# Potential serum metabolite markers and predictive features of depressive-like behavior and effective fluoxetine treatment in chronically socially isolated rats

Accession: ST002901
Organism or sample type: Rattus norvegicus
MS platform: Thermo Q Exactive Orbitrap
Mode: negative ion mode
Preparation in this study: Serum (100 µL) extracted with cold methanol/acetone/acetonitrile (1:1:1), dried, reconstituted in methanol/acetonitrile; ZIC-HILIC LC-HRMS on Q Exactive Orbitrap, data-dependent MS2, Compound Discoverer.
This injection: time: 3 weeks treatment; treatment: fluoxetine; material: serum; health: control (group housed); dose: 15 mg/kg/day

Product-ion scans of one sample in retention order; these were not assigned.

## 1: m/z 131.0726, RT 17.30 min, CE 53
**>70%** 85.0669 / 120.6606 / 53.6495
**30-70%** 61.6905 / 54.2127

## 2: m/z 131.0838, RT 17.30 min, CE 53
**>70%** 91.9737 / 89.0454
**30-70%** 87.0627 / 76.9766

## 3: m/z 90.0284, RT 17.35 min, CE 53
**>70%** 90.0285
**<10%** 63.4716 / 84.3385

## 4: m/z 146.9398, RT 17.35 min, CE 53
**>70%** 61.9882
**<10%** 102.9501 / 89.0250 / 57.0344 / 87.9773 / 89.8913 / 108.0957 / 78.1061 / 68.0985

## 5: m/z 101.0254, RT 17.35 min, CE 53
**>70%** 82.6765 / 73.0298 / 71.0137 / 53.1329 / 85.3903 / 89.3185 / 88.2911 / 60.2355
**30-70%** 54.2683

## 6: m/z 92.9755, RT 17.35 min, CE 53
**>70%** 65.0146 / 87.1229 / 81.9409
**30-70%** 51.9303 / 52.0750

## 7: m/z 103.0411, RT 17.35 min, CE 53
**>70%** 96.9670 / 92.2070 / 86.0898 / 94.6160 / 72.4578 / 84.4670 / 73.8977 / 82.8599 / 58.1960 / 64.4339

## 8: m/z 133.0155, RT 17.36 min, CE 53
**>70%** 115.0044 / 122.6345
**30-70%** 65.9728 / 114.4620 / 65.8142

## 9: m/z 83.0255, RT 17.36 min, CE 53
**>70%** 83.0257
**30-70%** 73.5235 / 53.3930 / 63.2429 / 80.0881 / 51.0362 / 57.7959
**10-30%** 51.7737

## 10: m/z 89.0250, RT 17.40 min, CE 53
**>70%** 89.0252
**<10%** 71.0140 / 87.0094

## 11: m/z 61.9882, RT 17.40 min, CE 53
**>70%** 61.9883

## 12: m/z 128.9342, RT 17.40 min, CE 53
**>70%** 79.3298 / 71.4353 / 90.6453 / 96.2588 / 67.6315 / 69.5877 / 58.6710 / 60.6034

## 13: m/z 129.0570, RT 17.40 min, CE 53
**>70%** 84.9437
**30-70%** 129.0567
**10-30%** 117.1301 / 53.8965

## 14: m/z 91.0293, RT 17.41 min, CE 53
**>70%** 91.0294
**30-70%** 60.1341 / 64.6494

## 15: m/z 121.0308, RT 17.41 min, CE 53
**>70%** 121.0308
**10-30%** 111.2748 / 67.4577 / 72.3631

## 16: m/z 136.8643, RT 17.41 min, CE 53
**>70%** 93.0355
**30-70%** 136.8642
**10-30%** 67.9563 / 62.9152

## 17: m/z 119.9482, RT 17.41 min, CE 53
**>70%** 61.9884
**10-30%** 99.9003 / 101.5235 / 65.8077 / 56.3981 / 67.1017

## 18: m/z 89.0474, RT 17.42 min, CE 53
**>70%** 71.0139
**30-70%** 87.0094

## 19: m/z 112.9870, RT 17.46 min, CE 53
**>70%** 68.9958
**<10%** 89.9629 / 97.2281 / 107.6390 / 101.5107 / 53.6351

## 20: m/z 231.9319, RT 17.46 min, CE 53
**>70%** 99.9266
**30-70%** 62.6140 / 67.5577 / 73.8927 / 78.5975 / 58.3068 / 52.1357 / 56.6182

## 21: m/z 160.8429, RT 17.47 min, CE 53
**>70%** 73.0299 / 160.8435
**30-70%** 98.5675 / 89.9501 / 56.2472

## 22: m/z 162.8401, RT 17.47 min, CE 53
**>70%** 162.8400
**30-70%** 52.0712 / 89.0602 / 92.0781

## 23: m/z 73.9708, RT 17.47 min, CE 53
**>70%** 52.8294

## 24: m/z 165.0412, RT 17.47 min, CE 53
**>70%** 149.1725 / 50.1820 / 63.5167 / 55.0460 / 53.7044
**30-70%** 52.2358

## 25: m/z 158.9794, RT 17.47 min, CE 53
**>70%** 102.9902 / 130.9860
**30-70%** 101.1754 / 62.1596 / 84.3267 / 50.7964

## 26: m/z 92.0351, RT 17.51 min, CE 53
**>70%** 92.0353
**<10%** 69.8820 / 62.0928 / 62.6895

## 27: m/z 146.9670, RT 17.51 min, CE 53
**>70%** 61.9883
**<10%** 89.0251 / 87.9259 / 102.9500

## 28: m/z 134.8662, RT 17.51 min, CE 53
**>70%** 134.8670
**10-30%** 75.0091
**<10%** 91.9743 / 89.0252 / 50.0264

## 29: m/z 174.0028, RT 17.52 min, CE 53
**>70%** 61.9883
**<10%** 89.0250 / 60.0571 / 75.0819

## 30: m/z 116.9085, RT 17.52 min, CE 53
**>70%** 99.9269
**30-70%** 73.0296
**10-30%** 73.0392 / 110.1474 / 71.8799 / 59.0758

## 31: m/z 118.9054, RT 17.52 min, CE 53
**>70%** 90.6135 / 87.1657 / 74.1369 / 63.2674 / 83.4630

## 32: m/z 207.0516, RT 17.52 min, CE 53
**>70%** 192.5508 / 105.2222 / 103.3704 / 92.4659 / 78.5364 / 97.7345 / 90.1649 / 54.3306
**30-70%** 61.1221

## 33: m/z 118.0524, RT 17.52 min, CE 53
**>70%** 74.0249
**30-70%** 95.9333 / 82.0762 / 62.0658

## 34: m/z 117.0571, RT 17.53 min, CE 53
**>70%** 99.9269
**30-70%** 73.0298
**10-30%** 52.9103

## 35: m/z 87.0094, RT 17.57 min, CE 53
**>70%** 87.0094
**10-30%** 64.4988 / 63.9418 / 52.8126 / 52.4480 / 53.0268

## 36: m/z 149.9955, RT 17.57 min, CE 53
**>70%** 133.2842 / 132.0728 / 56.6580 / 66.7518 / 58.0320 / 102.5902 / 65.8456 / 64.5514 / 53.8113 / 52.1028

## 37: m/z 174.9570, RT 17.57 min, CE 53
**>70%** 118.9677 / 146.9623
**30-70%** 90.9722
**10-30%** 66.0405

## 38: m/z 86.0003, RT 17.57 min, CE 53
**>70%** 86.0004
**30-70%** 62.8350 / 52.9213 / 77.0098 / 62.2284 / 51.1367

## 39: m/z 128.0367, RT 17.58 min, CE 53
**>70%** 128.0367
**30-70%** 99.0480 / 88.9459 / 62.0120

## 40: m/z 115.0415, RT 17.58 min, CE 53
**>70%** 72.2762 / 103.6968 / 64.2782 / 89.7384 / 68.5361 / 55.8013

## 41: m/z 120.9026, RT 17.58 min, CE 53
**>70%** 106.1331 / 88.2655 / 117.5099 / 59.2687 / 88.0159
**30-70%** 83.6875

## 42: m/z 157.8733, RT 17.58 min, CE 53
**>70%** 57.9756
**10-30%** 157.8725 / 67.0326 / 67.0372

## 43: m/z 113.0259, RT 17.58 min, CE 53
**>70%** 68.9958
**<10%** 70.7038 / 75.4116 / 59.7782

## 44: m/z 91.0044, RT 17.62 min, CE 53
**>70%** 85.8436 / 77.8644
**30-70%** 72.0466

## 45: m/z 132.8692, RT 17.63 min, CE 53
**>70%** 132.8693
**<10%** 79.5940 / 62.7936 / 56.3063 / 54.9756 / 53.0421

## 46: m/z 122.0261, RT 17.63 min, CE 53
**>70%** 61.9882 / 122.0260 / 94.0306
**30-70%** 66.0349 / 75.0656 / 67.9947

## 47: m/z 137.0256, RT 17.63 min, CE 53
**>70%** 93.0353
**10-30%** 137.0267 / 126.9802 / 91.9756 / 52.9304

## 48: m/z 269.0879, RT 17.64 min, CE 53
**>70%** 89.0251 / 220.1603 / 227.2102 / 183.8160 / 262.0948 / 246.1624
**30-70%** 65.9789

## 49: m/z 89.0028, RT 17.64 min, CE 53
**>70%** 71.0140
**30-70%** 87.0093

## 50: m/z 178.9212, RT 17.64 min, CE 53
**>70%** 61.2182 / 89.4520 / 65.1727 / 111.2300 / 153.9898 / 70.2538 / 67.6615

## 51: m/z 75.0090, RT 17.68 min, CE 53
**>70%** 75.0090
**<10%** 54.9237 / 64.7955 / 59.7490

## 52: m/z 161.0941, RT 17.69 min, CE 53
**>70%** 161.0946
**30-70%** 73.0297
**10-30%** 109.8917 / 109.1448

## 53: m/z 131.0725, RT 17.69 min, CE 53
**>70%** 85.0667 / 131.0723 / 59.0739 / 89.1011
**30-70%** 55.0809

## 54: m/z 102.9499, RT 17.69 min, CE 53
**>70%** 59.0137
**30-70%** 73.0297 / 57.0344
**10-30%** 83.9395

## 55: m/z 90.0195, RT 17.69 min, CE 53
**>70%** 71.5657

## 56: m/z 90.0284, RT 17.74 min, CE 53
**>70%** 90.0285
**<10%** 63.2159 / 76.4649

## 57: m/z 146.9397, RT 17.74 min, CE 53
**>70%** 61.9883
**<10%** 89.0251 / 87.9260 / 109.9240 / 102.9502 / 52.9725 / 73.8826

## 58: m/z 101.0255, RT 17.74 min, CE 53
**>70%** 101.0255
**30-70%** 73.0294 / 77.9275

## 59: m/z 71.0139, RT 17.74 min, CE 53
**>70%** 71.0139
**30-70%** 50.4973

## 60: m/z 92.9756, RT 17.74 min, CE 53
**>70%** 67.6630 / 72.6026 / 51.6492
